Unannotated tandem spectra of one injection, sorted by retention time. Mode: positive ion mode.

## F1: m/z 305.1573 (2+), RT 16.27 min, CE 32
m/z intensidade
305.159 999
220.884 330
218.868 293
202.874 274
308.974 164
290.962 147
219.874 95
201.866 93
256.003 86
67.935 78
203.879 71
289.646 70
242.907 62
234.900 54

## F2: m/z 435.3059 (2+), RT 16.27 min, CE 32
m/z intensidade
184.073 999
425.801 335
264.269 271
426.803 186
426.301 147
86.097 139
313.273 122
256.007 100
271.982 91
196.978 77
265.273 57
389.200 52
71.086 46
95.086 44

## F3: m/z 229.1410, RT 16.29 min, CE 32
m/z intensidade
215.040 999
136.955 982
185.029 537
218.865 526
182.939 498
95.085 459
184.958 420
200.953 416
166.946 408
214.967 398
80.949 348
217.039 316
197.043 295
154.967 291

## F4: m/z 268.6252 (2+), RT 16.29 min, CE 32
m/z intensidade
213.956 999
108.959 558
200.898 488
95.086 444
222.953 426
80.948 364
240.964 359
57.070 321
216.895 296
214.912 283
195.946 274
71.086 264
109.102 257
97.102 251

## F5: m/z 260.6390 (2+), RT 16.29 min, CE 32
m/z intensidade
219.875 999
220.880 660
213.961 651
246.052 646
247.048 569
201.866 517
216.042 409
185.928 366
477.228 365
203.939 355
168.926 347
231.971 338
202.872 304
218.868 292

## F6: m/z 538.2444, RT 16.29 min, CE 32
m/z intensidade
271.983 999
215.957 469
213.941 279
538.238 159
269.966 104
228.941 102
185.946 60
253.974 56
216.954 45
241.973 37
272.981 36
243.926 29
216.004 22

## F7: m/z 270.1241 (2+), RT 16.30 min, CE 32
m/z intensidade
213.957 999
195.945 388
210.936 205
80.947 175
200.896 124
228.944 120
82.944 95
216.888 89
214.909 81
224.950 71
199.888 71
198.880 68
255.971 67
226.940 67

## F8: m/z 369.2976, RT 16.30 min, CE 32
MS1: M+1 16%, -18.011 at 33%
m/z intensidade
369.297 999
337.183 69
80.948 38
147.116 34
81.070 32
161.132 32
95.086 28
109.102 25
206.044 21

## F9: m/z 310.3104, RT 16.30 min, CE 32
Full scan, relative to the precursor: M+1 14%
m/z intensidade
310.313 999
209.887 27
293.226 17
72.938 17
80.948 16
149.988 16
208.884 15
219.825 13
53.913 13

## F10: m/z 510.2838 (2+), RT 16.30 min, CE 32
m/z intensidade
80.948 999
467.873 731
271.984 692
341.300 620
217.856 480
659.589 463
218.274 432
75.303 373
87.040 362

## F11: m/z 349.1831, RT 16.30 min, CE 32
m/z intensidade
349.185 999
272.982 102
302.947 40
320.955 26
216.873 25
139.016 25
200.879 23
218.893 18
57.070 14
320.219 13
169.144 12
191.099 11
317.117 11
73.934 11

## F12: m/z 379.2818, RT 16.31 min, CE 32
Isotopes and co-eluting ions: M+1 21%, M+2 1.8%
m/z intensidade
379.282 999

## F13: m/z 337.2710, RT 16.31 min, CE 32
m/z intensidade
218.867 999
220.884 643
202.873 639
308.978 604
290.964 592
219.874 211
201.866 170
67.935 160
203.879 158
258.864 157
80.948 154
272.952 145
242.904 137
308.904 132

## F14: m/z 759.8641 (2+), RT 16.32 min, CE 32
m/z intensidade
598.891 999
439.915 310
599.891 298
757.868 196
596.898 183
405.871 114
184.073 108
435.920 99
453.925 98
920.840 94
397.903 80
600.891 79
597.906 77
437.920 72

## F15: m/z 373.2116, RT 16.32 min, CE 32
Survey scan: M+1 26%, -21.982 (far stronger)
m/z intensidade
373.206 999
283.264 516
284.264 127
80.947 85
324.948 32
82.943 30
142.111 25

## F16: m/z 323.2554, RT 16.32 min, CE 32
m/z intensidade
208.883 999
308.935 685
190.873 434
206.867 255
72.937 248
84.937 208
218.866 192
290.923 168
224.878 168
220.884 164
248.879 138
55.935 127
191.881 127
309.935 119

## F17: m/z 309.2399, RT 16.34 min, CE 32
m/z intensidade
208.883 999
72.937 514
294.959 392
190.872 368
206.864 327
262.888 315
224.875 219
191.876 216
80.947 186
207.873 144
276.945 130
236.873 129
218.867 125
221.151 116

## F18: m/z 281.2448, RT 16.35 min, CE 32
m/z intensidade
208.884 999
165.091 883
180.888 878
281.244 786
250.179 525
69.070 517
152.986 473
83.086 464
85.028 452
263.237 445
238.895 433
80.948 429
95.085 416
245.226 416

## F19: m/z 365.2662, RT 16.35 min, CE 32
m/z intensidade
336.932 999
218.868 585
202.873 248
220.885 206
318.919 192
334.166 184
337.931 156
333.159 122
80.947 97
219.868 75
230.865 65
218.911 56
203.879 54
200.860 53

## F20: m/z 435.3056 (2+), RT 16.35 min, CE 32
m/z intensidade
184.074 999
425.803 335
264.268 257
426.799 216
426.304 137
86.096 115
256.004 73
80.948 48
125.000 46
265.267 45
196.974 41
259.003 41
185.077 36
668.523 32

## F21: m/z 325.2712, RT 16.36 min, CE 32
m/z intensidade
220.884 999
202.874 948
296.954 918
218.868 585
290.964 534
308.973 527
314.964 488
80.948 454
278.942 357
203.877 271
67.935 202
84.937 195
142.938 172
242.906 167

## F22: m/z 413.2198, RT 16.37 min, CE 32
m/z intensidade
413.216 999
245.032 263
259.047 193
231.015 181
273.064 115
181.052 89
166.985 88
167.036 85
131.000 82
301.153 82
189.008 76
287.079 75
205.000 72
411.205 71

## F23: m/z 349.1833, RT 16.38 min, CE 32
m/z intensidade
349.182 999
272.981 96
320.953 43
216.874 33
218.890 32
89.059 28
200.879 25
302.949 24
139.016 23
80.948 19
302.776 16
195.121 15
215.829 13
109.102 12

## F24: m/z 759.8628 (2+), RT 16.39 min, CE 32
m/z intensidade
598.891 999
439.916 329
599.892 318
757.869 219
184.074 180
600.893 127
920.838 111
405.874 109
453.928 108
584.902 100
435.922 89
596.895 85
440.921 82
291.805 63

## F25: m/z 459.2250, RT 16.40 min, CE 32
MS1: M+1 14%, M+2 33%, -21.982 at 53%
m/z intensidade
413.218 999
245.032 544
231.017 338
80.948 257
259.050 249
403.204 155
204.997 127
166.985 126
358.351 114
381.132 111

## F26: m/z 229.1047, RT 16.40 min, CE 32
m/z intensidade
229.106 999
136.955 850
214.967 561
218.868 518
215.039 480
196.955 433
185.030 395
200.951 292
219.874 281
80.948 263
152.930 259
166.945 248
154.965 234
197.044 234

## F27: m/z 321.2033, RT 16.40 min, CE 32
m/z intensidade
321.206 999
306.941 180
204.874 168
222.884 151
206.889 126
289.181 121
220.868 94
188.879 74
221.881 73
163.006 67
80.948 67
175.004 67
218.876 51
232.155 50

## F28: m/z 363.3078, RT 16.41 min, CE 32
m/z intensidade
363.305 999
334.937 103
80.948 78
99.063 63
216.876 53
220.885 43
266.295 36
149.021 31
81.053 30
218.870 29
105.978 28

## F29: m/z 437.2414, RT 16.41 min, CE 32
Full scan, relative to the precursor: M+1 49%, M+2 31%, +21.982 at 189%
m/z intensidade
80.948 999
184.073 759
264.267 196
86.096 149
412.291 114
427.794 110
182.988 88
233.039 84
206.227 77
51.903 74

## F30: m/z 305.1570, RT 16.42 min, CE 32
m/z intensidade
305.158 999
220.884 412
218.868 294
202.874 246
290.962 121
219.875 117
201.865 99
67.935 93
203.880 67
234.901 61
51.940 56
216.891 49
242.907 49
221.885 40

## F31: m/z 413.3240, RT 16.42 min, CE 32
m/z intensidade
413.319 999
301.143 177
245.033 137
231.015 106
259.048 68
189.014 53
181.052 48
273.064 48
131.001 39
287.081 38
145.016 36
195.070 33
166.987 32
171.003 32

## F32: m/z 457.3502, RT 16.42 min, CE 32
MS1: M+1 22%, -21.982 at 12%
m/z intensidade
457.351 999
80.948 13
337.188 12
204.882 6
203.164 5

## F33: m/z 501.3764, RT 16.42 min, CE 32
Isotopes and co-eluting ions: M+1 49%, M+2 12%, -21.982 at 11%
m/z intensidade
501.376 999
80.948 20
302.802 9
400.809 7
492.100 7
399.025 6

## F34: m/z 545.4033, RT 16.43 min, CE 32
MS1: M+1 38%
m/z intensidade
545.405 999
60.596 33
80.948 21
60.603 16

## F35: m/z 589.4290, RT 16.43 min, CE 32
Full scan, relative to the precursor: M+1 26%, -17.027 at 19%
m/z intensidade
589.430 999
80.948 35
65.488 25
65.495 17
123.700 16
64.527 16
66.354 15
160.506 15

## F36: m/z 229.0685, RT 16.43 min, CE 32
m/z intensidade
215.041 999
136.955 996
229.067 923
196.959 759
214.969 666
185.030 541
218.869 541
200.953 491
80.948 490
197.043 480
166.946 380
182.937 379
197.083 364
186.935 345

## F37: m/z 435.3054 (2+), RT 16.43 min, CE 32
m/z intensidade
184.073 999
425.801 344
264.270 298
426.800 287
182.950 256
426.297 192
86.097 119
256.004 92
265.273 72
89.060 69
80.948 67
184.109 60
185.075 52
259.003 45

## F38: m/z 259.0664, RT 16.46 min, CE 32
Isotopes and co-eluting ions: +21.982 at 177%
m/z intensidade
245.050 999
215.040 926
185.030 269
197.032 127
167.021 116
218.871 108
227.050 103
80.948 102
82.945 98
219.878 87
201.025 79
183.015 57
231.037 57
220.884 56

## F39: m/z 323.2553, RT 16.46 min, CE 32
m/z intensidade
208.884 999
308.936 786
190.872 457
206.868 317
72.937 312
323.251 235
218.866 200
84.937 192
191.878 157
224.877 151
220.882 150
290.927 144
209.887 144
102.948 131

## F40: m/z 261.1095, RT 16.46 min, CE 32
m/z intensidade
220.878 999
247.049 894
217.038 362
82.945 316
218.869 275
202.869 255
219.878 227
214.935 219

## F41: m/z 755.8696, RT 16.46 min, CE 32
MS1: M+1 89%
m/z intensidade
80.948 999
240.041 507

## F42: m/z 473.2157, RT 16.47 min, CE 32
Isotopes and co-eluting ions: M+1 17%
m/z intensidade
473.213 999
142.939 108
353.267 47
80.947 29
393.256 20
109.006 10
357.147 9
302.821 9

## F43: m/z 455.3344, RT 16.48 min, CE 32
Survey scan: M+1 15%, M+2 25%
m/z intensidade
455.332 999
80.948 126
203.883 78
411.862 63
371.294 53
217.858 53

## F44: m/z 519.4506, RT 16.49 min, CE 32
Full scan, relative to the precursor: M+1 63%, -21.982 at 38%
m/z intensidade
80.948 999
299.062 515
125.062 417

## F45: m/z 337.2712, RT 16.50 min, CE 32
m/z intensidade
337.270 999
218.867 168
202.873 110
220.885 104
308.978 91
290.963 80
219.872 41
203.878 37
258.862 33
216.882 31
201.864 30
234.900 27
242.904 26
67.935 26

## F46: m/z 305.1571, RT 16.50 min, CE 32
m/z intensidade
305.159 999
220.884 373
218.868 311
202.873 234
219.876 106
201.866 106
290.962 96
67.935 95
203.880 91
234.899 60
51.940 52
242.905 45
216.889 43
221.885 40

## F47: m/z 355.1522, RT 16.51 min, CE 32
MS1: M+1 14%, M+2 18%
m/z intensidade
355.153 999
142.938 219
285.009 39
73.047 27
80.948 27
91.057 22
323.169 16
82.944 16
57.070 13

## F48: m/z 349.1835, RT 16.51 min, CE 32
m/z intensidade
349.182 999
272.984 79
320.955 39
216.873 22
200.879 21
218.887 21
139.015 16
302.949 16
80.947 15
217.839 11
55.924 10
193.233 10
89.059 10
250.803 9

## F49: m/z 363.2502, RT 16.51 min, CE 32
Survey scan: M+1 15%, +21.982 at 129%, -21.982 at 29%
m/z intensidade
149.023 999
80.948 579
251.126 472
334.938 462
216.876 325
167.034 304
317.151 280
158.963 262
145.820 226

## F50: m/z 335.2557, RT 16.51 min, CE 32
m/z intensidade
335.257 999
303.140 218
80.948 156
216.873 130
91.054 109
288.969 86
199.873 51

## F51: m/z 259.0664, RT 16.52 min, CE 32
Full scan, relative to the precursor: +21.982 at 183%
m/z intensidade
245.051 999
215.040 937
185.030 265
227.050 121
197.029 114
219.876 105
218.870 99
80.948 98
167.019 97
201.024 73
82.945 69
201.864 59
183.014 57
213.024 49

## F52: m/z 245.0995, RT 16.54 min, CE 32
m/z intensidade
245.098 999
201.025 318
231.037 312
218.869 278
220.885 237
198.969 182
203.882 153
213.110 104
105.033 97
84.937 93
202.872 90
151.922 77
215.041 77
102.948 74

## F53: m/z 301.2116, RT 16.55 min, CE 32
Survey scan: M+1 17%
m/z intensidade
301.212 999
189.006 11
240.229 9
142.094 9
215.913 9
214.905 8
245.079 8
203.020 8
217.890 8
80.947 7
200.892 7
201.896 6
287.118 6
55.081 5

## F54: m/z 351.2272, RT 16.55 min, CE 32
m/z intensidade
351.227 999
322.955 269
304.942 217
202.874 209
218.868 185
220.884 182
274.978 47
80.948 45
201.863 41
203.875 39
340.964 34
219.873 32
323.949 30
84.937 30

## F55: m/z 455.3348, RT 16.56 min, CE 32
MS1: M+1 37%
m/z intensidade
455.334 999
50.589 32
50.595 13
113.844 6

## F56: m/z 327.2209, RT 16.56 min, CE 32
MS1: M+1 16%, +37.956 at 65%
m/z intensidade
313.205 999
295.195 454
98.984 157
80.948 47
174.992 42
56.965 29

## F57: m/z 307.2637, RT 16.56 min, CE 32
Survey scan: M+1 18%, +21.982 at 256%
m/z intensidade
95.086 999
81.070 761
109.102 537
67.054 494
220.884 266
123.117 224
222.884 164
202.874 158
218.870 139
151.149 138
83.086 137
137.133 135
204.873 123
203.875 114

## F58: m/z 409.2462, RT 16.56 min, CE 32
m/z intensidade
331.177 999
313.167 766
349.189 523
173.011 328
189.005 288
158.995 259
174.990 256
170.995 182
177.005 135
345.191 134
185.012 122
145.017 118
187.027 115
131.001 110

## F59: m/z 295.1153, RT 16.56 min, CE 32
m/z intensidade
295.117 999
208.883 198
266.824 197
249.164 196
250.894 189
80.948 178
236.876 169
267.822 149
90.977 139
254.887 134
264.995 128
268.903 122
72.937 120
252.958 103

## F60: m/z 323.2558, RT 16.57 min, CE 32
m/z intensidade
208.884 999
308.935 787
190.873 417
72.937 302
206.868 242
84.938 231
224.878 187
218.865 164
209.886 162
220.883 157
290.923 150
191.881 143
207.875 112
252.874 106

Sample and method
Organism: Homo sapiens
MS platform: Thermo Q Exactive HF-X Orbitrap
Sample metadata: material: seminal plasma; birth outcome: Not-live birth; clinical group: low semen quality; seminal quality: LSQ; chromatography: Reversed phase; Acquity UPLC HSS T3 C18 (100 x 2.1mm, 1.8um)
Dataset: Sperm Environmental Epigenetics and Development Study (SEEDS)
